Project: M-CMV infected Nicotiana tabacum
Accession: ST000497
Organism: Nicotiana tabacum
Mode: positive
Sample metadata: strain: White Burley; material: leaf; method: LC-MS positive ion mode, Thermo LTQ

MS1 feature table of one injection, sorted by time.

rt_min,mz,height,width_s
5.19,849.9,1.0e4,8
5.19,192.2,1.0e4,3
5.20,464.3,3.0e4,2
5.20,682.4,2.3e4,6
5.20,194.4,1.4e4,3
5.20,694.3,1.3e4,4
5.20,666.6,1.2e4,6
5.20,686.8,1.2e4,3
5.20,904.5,1.0e4,5
5.20,294.3,4.7e4,2
5.20,489.5,2.4e4,2
5.20,368.5,2.3e4,3
5.20,484.3,2.2e4,3
5.20,315.3,1.8e4,3
5.20,490.5,1.3e4,3
5.20,605.0,1.3e4,3
5.21,263.3,6.1e4,3
5.21,310.2,4.6e4,2
5.21,249.2,3.1e4,4
5.21,264.4,2.3e4,3
5.21,265.3,2.1e4,2
5.21,635.6,1.6e4,3
5.21,693.4,1.4e4,3
5.21,260.2,1.2e4,8
5.21,692.5,1.1e4,3
5.22,731.8,4.9e4,5
5.22,271.4,3.5e4,2
5.22,141.1,2.1e4,3
5.22,127.1,1.9e4,11
5.22,717.6,1.4e4,13
5.22,882.7,1.4e4,3
5.22,794.9,1.3e4,8
5.22,354.4,3.9e4,2
5.22,369.6,3.3e4,6
5.22,327.3,3.1e4,3
5.22,457.1,2.5e4,2
5.22,697.7,1.8e4,3
5.22,774.9,1.6e4,8
5.22,738.5,1.1e4,3
5.22,981.6,1.1e4,4
5.23,379.3,5.8e4,2
5.23,374.2,5.4e4,2
5.23,229.3,3.9e4,2
5.23,727.3,3.3e4,3
5.23,880.0,2.2e4,5
5.23,381.4,2.1e4,3
5.23,373.4,1.8e4,4
5.23,794.3,1.4e4,4
5.23,726.5,1.3e4,4
5.23,721.6,1.1e4,5
5.24,376.4,5.7e4,2
5.24,645.8,4.9e4,3
5.24,834.4,4.5e4,8
5.24,321.4,2.6e4,7
5.24,363.4,2.5e4,4
5.24,355.3,2.3e4,8
5.24,864.7,2.1e4,4
5.24,364.2,1.9e4,2
5.24,805.8,1.5e4,2
5.24,624.3,1.4e4,3
5.24,836.4,1.4e4,2
5.24,609.7,1.3e4,6
5.24,485.5,1.3e4,7
5.24,712.6,1.1e4,2
5.24,113.0,1.0e4,7
5.24,382.4,1.0e4,6
5.25,767.8,1.9e4,3
5.25,881.7,1.8e4,5
5.25,396.4,1.3e4,5
5.25,885.0,1.2e4,5
5.25,855.7,1.1e4,6
5.25,720.8,1.3e4,6
5.26,236.2,2.2e4,2
5.26,383.5,1.9e4,5
5.26,907.9,1.5e4,3
5.26,769.4,1.4e4,8
5.26,639.6,1.1e4,4
5.26,610.6,1.0e4,4
5.27,234.3,3.8e4,2
5.27,729.6,2.8e4,2
5.27,483.4,2.6e4,5
5.27,773.8,2.3e4,13
5.27,629.6,1.5e4,7
5.27,739.5,1.4e4,6
5.27,237.2,1.1e4,7
5.27,724.0,1.1e4,4
5.27,760.6,1.0e4,5
5.27,696.4,4.1e4,2
5.27,306.3,3.7e4,2
5.27,478.3,3.5e4,3
5.27,662.0,2.6e4,3
5.27,739.0,2.2e4,2
5.27,307.3,2.2e4,4
5.27,122.9,1.8e4,17
5.27,262.2,1.3e4,10
5.27,480.4,1.1e4,3
5.27,261.3,1.0e4,5
5.27,775.9,1.0e4,17
5.28,91.0,3.7e4,32
5.28,768.4,2.1e4,9
5.28,429.4,1.7e4,2
5.29,675.6,2.4e4,2
5.29,427.4,1.3e4,2
5.29,270.4,1.3e4,3
5.29,979.6,1.0e4,2
5.29,389.5,3.1e4,3
5.29,833.9,1.9e4,3
5.29,713.7,1.4e4,7
5.29,638.8,1.3e4,3
5.30,706.8,2.1e4,4
5.30,697.8,1.4e4,3
5.31,643.3,1.7e4,3
5.31,299.5,1.3e4,4
5.31,920.9,1.1e4,4
5.31,327.3,3.7e4,3
5.31,328.3,2.8e4,2
5.31,743.5,2.5e4,2
5.31,417.2,2.2e4,2
5.31,880.4,1.8e4,7
5.31,498.9,1.1e4,4
5.31,614.3,1.1e4,2
5.31,615.3,1.1e4,12
5.31,533.4,1.1e4,3
5.31,929.3,1.1e4,11
5.31,711.7,1.0e4,5
5.32,317.4,4.1e4,2
5.32,601.5,1.9e4,5
5.32,619.6,1.9e4,4
5.32,507.7,1.4e4,4
5.32,904.5,1.1e4,4
5.32,784.5,1.0e4,12
5.33,522.8,5.0e4,2
5.33,149.1,4.5e4,2
5.33,571.7,3.1e4,3
5.33,337.5,2.2e4,6
5.33,965.3,1.5e4,2
5.33,441.1,1.4e4,3
5.33,344.3,1.2e4,5
5.33,785.5,1.1e4,3
5.33,889.8,1.1e4,11
5.33,687.3,1.0e4,6
5.33,310.2,3.7e4,2
5.33,835.5,3.1e4,8
5.33,644.9,2.0e4,3
5.33,269.3,1.9e4,10
5.33,370.0,1.8e4,2
5.33,994.7,1.8e4,3
5.33,483.4,1.5e4,3
5.33,313.2,1.5e4,4
5.33,729.9,1.3e4,5
5.33,714.7,1.3e4,9
5.33,857.8,1.2e4,9
5.33,507.3,1.1e4,2
5.33,593.6,1.1e4,4
5.33,983.6,1.0e4,2
5.34,306.2,4.9e4,2
5.34,86.4,4.6e4,3
5.34,839.6,3.1e4,8
5.34,307.2,3.0e4,2
5.34,768.0,1.6e4,4
5.34,276.2,1.3e4,8
5.34,879.4,1.2e4,4
5.34,440.5,1.2e4,4
5.34,594.7,1.1e4,2
5.35,953.3,1.8e4,3
5.35,673.5,1.8e4,2
5.35,977.5,1.5e4,4
5.35,459.5,1.1e4,3
5.35,829.9,1.0e4,6
5.36,551.0,6.2e4,3
5.36,421.4,4.5e4,2
5.36,861.8,3.6e4,4
5.36,856.6,1.6e4,3
5.36,493.5,1.4e4,3
5.36,553.0,1.2e4,3
5.36,793.9,1.1e4,4
5.36,905.1,1.1e4,3
5.37,200.2,2.7e4,3
5.37,881.2,1.3e4,9
5.37,929.6,1.2e4,8
5.38,227.1,2.8e4,13
5.38,745.7,1.8e4,7
5.38,977.9,1.5e4,7
5.38,337.3,1.2e4,2
5.38,893.6,1.1e4,8
5.38,923.9,1.1e4,3
5.38,825.7,1.1e4,5
5.38,626.3,1.1e4,3
5.38,404.2,3.9e4,2
5.38,409.5,3.4e4,2
5.38,322.3,3.2e4,5
5.38,960.5,2.8e4,6
5.38,423.4,1.4e4,6
5.38,906.2,1.3e4,3
5.39,310.3,5.1e4,2
5.39,369.4,4.7e4,2
5.39,386.2,3.3e4,3
5.39,969.9,2.1e4,6
5.39,719.7,1.9e4,2
5.39,903.2,1.8e4,4
5.39,863.8,1.8e4,6
5.39,582.7,1.7e4,3
5.39,387.3,1.6e4,2
5.39,921.6,1.1e4,3
5.39,883.6,1.1e4,5
5.40,353.4,3.5e4,3
5.40,395.5,2.6e4,6
5.40,836.6,1.5e4,8
5.40,697.6,1.4e4,3
5.40,676.9,1.4e4,3
5.40,744.7,1.3e4,2
5.40,902.6,1.1e4,5
5.40,511.6,2.9e4,3
5.40,274.3,2.5e4,6
5.40,960.0,2.3e4,4
5.40,607.7,1.5e4,6
5.40,717.6,1.4e4,3
5.40,930.5,1.4e4,3
5.40,935.8,1.4e4,1
5.40,396.4,1.2e4,6
5.40,718.6,1.1e4,3
5.41,403.2,3.9e4,2
5.41,882.1,2.8e4,3
5.41,960.7,2.4e4,8
5.41,206.2,2.0e4,3
5.41,231.3,1.9e4,2
5.41,425.4,1.8e4,3
5.41,607.1,1.7e4,3
5.41,392.3,1.5e4,8
5.41,969.0,1.4e4,5
5.41,179.4,1.2e4,3
5.41,927.6,1.2e4,4
5.41,579.5,1.2e4,3
5.42,397.2,6.1e4,2
5.42,632.5,3.9e4,4
5.42,633.5,2.8e4,3
5.42,215.3,2.7e4,2
5.42,464.7,1.7e4,2
5.42,865.6,1.1e4,20
5.43,479.7,3.6e4,2
5.43,643.6,2.4e4,7
5.43,541.6,1.9e4,3
5.43,297.3,1.7e4,6
5.43,600.7,1.5e4,3
5.43,946.9,1.4e4,2
5.43,259.3,1.1e4,15
5.43,906.6,1.1e4,6
5.43,732.6,1.0e4,9
5.43,287.2,6.0e4,2
5.43,286.5,3.8e4,3
5.43,684.8,1.7e4,9
5.43,664.7,1.4e4,2
5.43,394.5,1.2e4,2
5.43,608.8,1.2e4,8
5.43,690.5,1.1e4,4
5.43,954.0,1.1e4,7
5.44,345.5,5.7e4,2
5.44,941.9,2.1e4,2
5.44,620.6,2.1e4,3
5.44,935.5,1.6e4,5
5.44,160.4,1.5e4,8
5.44,904.1,1.3e4,7
5.44,476.4,1.3e4,4
5.44,498.7,1.0e4,7
5.45,605.3,3.7e4,2
5.45,945.9,2.0e4,5
5.45,820.6,1.4e4,3
5.45,673.0,1.0e4,4
5.45,214.3,3.7e4,2
5.45,642.4,3.6e4,6
5.45,353.4,3.4e4,2
5.45,390.3,2.3e4,6
5.45,122.4,1.6e4,4
5.45,742.6,1.0e4,4
5.46,765.8,4.3e4,2
5.46,348.3,1.2e4,6
5.47,268.2,5.4e4,2
5.47,696.4,5.3e4,2
5.47,641.8,2.9e4,3
5.47,332.3,1.8e4,3
5.47,591.5,1.5e4,5
5.47,768.8,1.3e4,4
5.47,819.7,1.1e4,6
5.47,645.7,1.0e4,2
5.47,751.7,1.0e4,4
5.47,706.9,1.0e4,6
5.48,763.8,1.1e4,2
5.48,644.3,1.1e4,3
5.48,321.4,5.2e4,2
5.48,317.3,3.5e4,4
5.48,315.5,2.4e4,2
5.48,605.6,2.0e4,2
5.48,853.7,1.3e4,2
5.48,234.2,1.3e4,7
5.48,954.4,1.3e4,3
5.48,936.3,1.3e4,4
5.48,333.4,1.1e4,4
5.49,634.5,5.2e4,2
5.49,86.3,4.9e4,3
5.49,397.2,4.5e4,2
5.49,323.4,4.2e4,5
5.49,233.2,3.2e4,2
5.49,627.6,2.3e4,3
5.49,231.3,2.0e4,2
5.49,629.7,1.8e4,2
5.49,179.4,1.8e4,2
5.49,608.1,1.4e4,6
5.49,994.8,1.1e4,3
5.49,814.8,1.1e4,5
5.49,464.9,1.1e4,3
5.50,695.6,1.6e4,2
5.50,232.3,1.2e4,2
5.50,648.9,1.1e4,7
5.50,867.3,3.7e4,2
5.50,615.7,2.9e4,5
5.50,618.7,2.9e4,2
5.50,953.6,1.8e4,8
5.50,815.8,1.7e4,8
5.50,413.5,1.6e4,4
5.50,777.8,1.5e4,5
5.50,833.7,1.5e4,8
5.50,866.4,1.4e4,4
5.50,791.8,1.4e4,3
5.50,810.5,1.4e4,4
5.50,216.6,1.4e4,5
5.50,778.8,1.4e4,2
5.50,792.8,1.3e4,2
5.50,406.5,1.3e4,2
5.50,742.4,1.2e4,3
5.50,818.8,1.1e4,4
5.50,388.4,1.1e4,11
5.50,859.7,1.0e4,4
5.50,922.3,1.0e4,5
5.51,318.3,5.4e4,5
5.51,641.8,3.5e4,3
5.51,779.8,3.1e4,3
5.51,840.7,2.4e4,3
5.51,327.4,2.1e4,4
5.51,426.3,1.9e4,3
5.51,610.3,1.8e4,2
5.51,294.4,1.6e4,2
5.51,845.8,1.5e4,3
5.51,659.7,1.5e4,3
5.51,854.6,1.3e4,4
5.51,811.7,1.3e4,4
5.51,255.3,1.1e4,6
5.51,775.9,1.1e4,3
5.51,709.8,1.0e4,3
5.52,745.7,2.3e4,3
5.52,881.9,1.8e4,3
5.52,987.7,1.1e4,2
5.52,780.8,6.1e4,3
5.52,380.3,5.9e4,2
5.52,601.6,5.8e4,3
5.52,782.8,5.7e4,3
5.52,600.6,4.0e4,3
5.52,583.5,3.2e4,2
5.52,958.3,3.0e4,3
5.52,554.8,2.8e4,3
5.52,546.6,2.3e4,3
5.52,384.5,2.3e4,2
5.52,705.8,1.9e4,8
5.52,362.1,1.8e4,3
5.52,918.0,1.7e4,3
5.52,647.8,1.5e4,3
5.52,683.9,1.4e4,8
5.52,661.6,1.3e4,3
5.52,930.5,1.3e4,5
5.52,878.5,1.3e4,3
5.52,924.9,1.3e4,8
5.52,350.5,1.2e4,5
5.52,719.3,1.2e4,4
5.52,479.5,1.1e4,4
5.52,915.0,1.1e4,1
5.53,423.4,4.2e4,3
5.53,933.8,3.4e4,3
5.53,703.7,3.0e4,2
5.53,672.3,2.8e4,2
5.53,964.9,2.7e4,7
5.53,539.8,2.2e4,2
5.53,928.4,2.1e4,2
5.53,328.4,1.9e4,6
5.53,746.9,1.9e4,5
5.53,590.6,1.7e4,2
5.53,445.5,1.7e4,3
5.53,880.7,1.5e4,11
5.53,871.2,1.5e4,3
5.53,551.6,1.3e4,3
5.53,580.4,1.3e4,9
5.53,878.9,1.2e4,6
5.53,463.6,1.1e4,4
5.53,818.0,1.0e4,5
5.54,375.5,3.1e4,3
5.54,847.8,1.7e4,4
5.54,228.3,1.7e4,6
5.54,502.6,1.5e4,2
5.54,283.4,1.4e4,6
5.54,520.5,5.0e4,2
5.54,336.5,2.4e4,2
5.54,691.7,1.5e4,6
